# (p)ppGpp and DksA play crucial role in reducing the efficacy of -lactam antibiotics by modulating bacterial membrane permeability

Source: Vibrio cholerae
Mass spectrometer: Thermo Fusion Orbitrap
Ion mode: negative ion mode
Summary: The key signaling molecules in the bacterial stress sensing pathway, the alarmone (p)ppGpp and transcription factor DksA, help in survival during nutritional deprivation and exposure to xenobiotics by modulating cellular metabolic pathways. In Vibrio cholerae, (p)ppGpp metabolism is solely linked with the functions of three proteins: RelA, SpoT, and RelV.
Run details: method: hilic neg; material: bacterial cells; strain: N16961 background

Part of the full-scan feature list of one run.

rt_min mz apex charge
22.31 209.8535 5.6e3 -
22.37 155.8655 7.2e3 -
22.37 428.7529 5.5e3 -
22.37 374.9853 5.5e3 -
22.37 291.0276 4.9e3 -
22.43 302.7461 4.8e3 -
22.43 176.8433 4.7e3 -
22.49 328.9007 5.7e3 -
22.49 125.0355 5.5e3 -
22.49 121.0391 5.2e3 -
22.49 267.2332 4.8e3 -
22.52 306.8535 6.3e3 -
22.52 552.4978 4.8e3 -
22.58 638.4557 6.5e3 -
22.58 370.8516 4.9e3 -
22.61 380.7028 4.8e3 -
22.64 768.3083 5.7e3 -
22.70 646.4426 6.0e3 -
22.70 984.1148 5.0e3 -
22.73 752.3641 5.7e3 -
22.73 459.0424 5.0e3 -
22.85 119.9468 4.1e4 -
